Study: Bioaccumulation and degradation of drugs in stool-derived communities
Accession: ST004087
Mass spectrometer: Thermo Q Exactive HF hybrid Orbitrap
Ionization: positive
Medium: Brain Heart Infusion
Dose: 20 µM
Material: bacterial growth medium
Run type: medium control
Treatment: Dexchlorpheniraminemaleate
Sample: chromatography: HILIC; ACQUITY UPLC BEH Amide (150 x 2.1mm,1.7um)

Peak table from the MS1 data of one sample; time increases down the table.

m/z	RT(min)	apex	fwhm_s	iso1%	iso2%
657.328	2.99	7.9e5	3	113	-
267.157	2.99	6.9e5	2	-	-
477.751	2.99	6.8e5	2	-	-
213.134	2.99	5.5e5	2	-	-
347.193	3.00	3.2e6	3	13	-
319.198	3.00	2.8e6	2	13	-
318.130	3.00	2.1e6	3	12	-
219.134	3.00	1.6e6	2	-	-
375.199	3.00	1.4e6	2	-	-
222.656	3.00	1.4e6	4	-	-
416.298	3.00	1.3e6	4	18	-
416.226	3.00	1.2e6	2	-	-
489.267	3.00	1.2e6	3	-	-
523.753	3.00	1.1e6	3	54	-
314.146	3.00	9.9e5	2	-	-
249.072	3.00	9.2e5	2	-	-
418.229	3.00	6.1e5	2	-	-
695.342	3.00	5.1e5	2	100	-
353.175	3.00	4.7e5	2	-	-
461.247	3.00	4.4e5	3	-	-
458.236	3.00	4.4e5	2	-	-
80.050	3.00	4.1e5	7	-	-
436.728	3.00	3.8e5	3	-	-
340.198	3.00	3.7e5	4	-	-
358.209	3.00	3.5e5	3	-	-
208.653	3.01	3.6e6	3	18	-
266.179	3.01	3.0e6	2	27	-
319.161	3.01	2.2e6	3	-	-
388.292	3.01	1.6e6	4	20	-
294.148	3.01	1.6e6	2	-	-
473.273	3.01	1.2e6	2	-	-
221.077	3.01	1.1e6	2	-	-
662.318	3.01	9.3e5	2	124	-
233.125	3.01	8.7e5	3	-	-
578.796	3.01	8.4e5	2	72	-
230.168	3.01	7.8e5	2	-	-
226.082	3.01	7.4e5	2	-	-
406.157	3.01	6.6e5	2	-	-
322.154	3.01	6.2e5	2	-	-
225.645	3.01	6.1e5	2	-	-
291.174	3.01	6.0e5	2	-	-
376.146	3.01	5.7e5	3	-	-
445.314	3.01	4.5e5	4	-	-
256.645	3.01	4.3e5	3	-	-
530.794	3.01	3.5e5	2	-	-
457.775	3.01	3.5e5	3	-	-
311.687	3.01	3.4e5	3	-	-
459.329	3.01	3.4e5	3	-	-
270.120	3.01	3.2e6	2	-	-
333.188	3.01	2.1e6	2	-	-
338.513	3.01	2.0e6	3	59	-
251.167	3.01	2.0e6	3	-	-
194.650	3.01	1.7e6	4	21	-
163.108	3.01	1.2e6	2	-	-
349.208	3.01	7.2e5	2	-	-
429.246	3.01	7.1e5	4	-	-
287.244	3.01	7.0e5	3	-	-
405.746	3.01	5.1e5	2	-	-
127.087	3.01	3.9e5	5	-	-
342.141	3.01	3.8e5	3	-	-
265.687	3.01	3.6e5	2	-	-
377.131	3.02	4.2e6	2	12	-
361.183	3.02	1.7e6	2	12	-
467.741	3.02	1.5e6	2	42	-
277.151	3.02	1.4e6	2	-	-
346.209	3.02	1.3e6	4	-	-
215.648	3.02	1.1e6	3	-	-
405.210	3.02	9.1e5	2	-	-
374.215	3.02	8.4e5	3	-	-
244.124	3.02	8.2e5	2	-	-
263.161	3.02	8.0e5	4	28	-
654.358	3.02	7.9e5	2	35	-
244.172	3.02	7.4e5	3	-	-
237.176	3.02	6.5e5	3	-	-
323.200	3.02	6.4e5	2	-	-
279.677	3.02	6.1e5	2	-	-
525.315	3.02	5.0e5	3	-	-
294.690	3.02	5.0e5	3	-	-
489.226	3.02	4.7e5	3	-	-
418.205	3.02	4.5e5	4	-	-
408.210	3.02	4.3e5	4	-	-
434.237	3.02	4.2e5	2	-	-
287.673	3.02	4.1e5	2	-	-
459.257	3.02	4.0e5	3	-	-
448.239	3.02	4.0e5	3	-	-
206.127	3.02	3.9e5	3	-	-
387.713	3.03	2.8e6	2	42	-
649.820	3.03	2.0e6	2	61	-
205.118	3.03	1.6e6	3	-	-
551.231	3.03	1.4e6	2	-	-
404.227	3.03	1.4e6	2	39	-
271.104	3.03	1.2e6	3	-	-
213.208	3.03	1.2e6	4	-	-
377.203	3.03	1.1e6	2	-	-
409.735	3.03	9.7e5	3	34	-
618.310	3.03	8.9e5	2	-	-
360.199	3.03	8.9e5	4	-	-
473.345	3.03	8.6e5	2	-	-
273.174	3.03	7.5e5	3	-	-
803.379	3.03	4.5e5	2	-	-
258.679	3.03	4.4e5	4	-	-
301.685	3.03	4.2e5	6	-	-
434.224	3.03	4.1e5	2	-	-
304.680	3.03	3.7e5	2	-	-
290.146	3.03	3.7e6	2	-	-
289.162	3.03	3.6e6	3	11	26
199.132	3.03	2.2e6	2	19	-
325.148	3.03	1.9e6	2	25	-
201.645	3.03	1.7e6	3	19	-
335.193	3.03	1.6e6	2	16	-
376.219	3.03	1.3e6	4	-	-
526.773	3.03	1.3e6	2	36	-
414.217	3.03	9.4e5	3	43	-
489.115	3.03	7.9e5	2	-	-
383.240	3.03	7.9e5	4	-	-
402.283	3.03	7.7e5	3	-	-
363.199	3.03	7.2e5	2	-	-
307.205	3.03	7.1e5	2	-	-
287.177	3.03	5.7e5	3	-	-
238.155	3.03	5.6e5	2	-	-
315.688	3.03	5.3e5	2	-	-
292.163	3.03	5.2e5	2	-	-
294.677	3.03	5.1e5	3	-	-
512.247	3.03	4.8e5	2	-	-
405.198	3.03	4.4e5	2	-	-
321.208	3.03	4.4e5	2	-	-
298.685	3.03	4.3e5	3	-	-
325.167	3.03	4.1e5	2	-	-
366.213	3.03	4.0e5	3	-	-
337.695	3.03	3.9e5	2	-	-
192.124	3.03	3.9e5	3	-	-
287.681	3.03	3.8e5	4	-	-
98.594	3.03	3.6e5	4	-	-
404.214	3.04	4.1e6	2	18	-
518.265	3.04	2.3e6	2	58	-
374.276	3.04	1.5e6	2	18	-
295.150	3.04	1.4e6	3	16	-
363.188	3.04	1.3e6	3	-	-
332.193	3.04	1.0e6	3	-	-
252.163	3.04	9.4e5	3	24	-
237.164	3.04	8.2e5	4	-	-
319.173	3.04	5.9e5	2	-	-
272.682	3.04	5.3e5	4	-	-
462.232	3.04	4.7e5	1	-	-
309.695	3.04	4.6e5	2	-	-
347.168	3.04	3.8e5	2	-	-
433.241	3.04	3.7e5	2	-	-
230.156	3.04	3.6e5	3	-	-
517.335	3.05	3.3e6	2	29	-
362.204	3.05	2.0e6	3	-	-
146.165	3.05	1.9e6	3	-	-
266.166	3.05	1.4e6	3	29	-
380.203	3.05	1.1e6	3	-	-
187.642	3.05	1.0e6	3	-	-
432.220	3.05	8.9e5	2	-	-
391.194	3.05	7.1e5	2	-	-
623.216	3.05	6.3e5	3	-	-
252.169	3.05	6.2e5	4	-	-
419.213	3.05	4.6e5	2	-	-
390.210	3.05	4.2e5	3	-	-
420.207	3.05	3.6e5	1	-	-
382.888	3.05	3.5e5	2	-	-
390.198	3.05	1.5e6	2	-	-
173.134	3.05	1.2e6	2	-	-
238.166	3.05	8.9e5	3	-	-
391.182	3.05	8.2e5	3	-	-
515.264	3.05	6.7e5	2	42	-
401.263	3.05	5.8e5	2	50	-
551.195	3.05	5.8e5	2	-	-
518.247	3.05	5.0e5	2	-	-
476.711	3.05	4.9e5	2	53	-
410.214	3.05	4.9e5	3	-	-
401.896	3.05	4.6e5	3	81	-
265.674	3.05	4.6e5	5	-	-
308.159	3.05	4.6e5	2	-	-
475.324	3.05	3.7e5	2	-	-
314.201	3.05	3.6e5	3	-	-
388.713	3.05	3.5e5	4	-	-
491.788	3.06	2.5e6	3	49	-
349.172	3.06	2.1e6	2	16	-
259.627	3.06	1.4e6	3	27	-
377.167	3.06	8.0e5	2	-	-
300.198	3.06	5.5e5	3	28	-
343.845	3.06	3.8e5	2	-	-
631.368	3.06	3.7e5	2	-	-
250.159	3.06	3.5e5	2	-	-
328.194	3.07	9.1e5	2	42	-
156.593	3.07	6.4e5	2	-	-
200.637	3.07	6.0e5	3	-	-
587.310	3.07	5.0e5	2	93	-
243.151	3.07	3.6e5	3	-	-
257.671	3.07	3.4e5	2	-	-
420.715	3.08	6.6e5	3	52	-
373.178	3.08	4.0e5	3	-	-
484.781	3.08	3.7e5	3	63	-
151.035	3.08	1.4e6	4	12	14
380.217	3.08	8.0e5	3	50	-
142.590	3.08	7.4e5	3	-	-
284.172	3.09	4.6e6	5	13	-
187.629	3.09	8.0e5	3	-	-
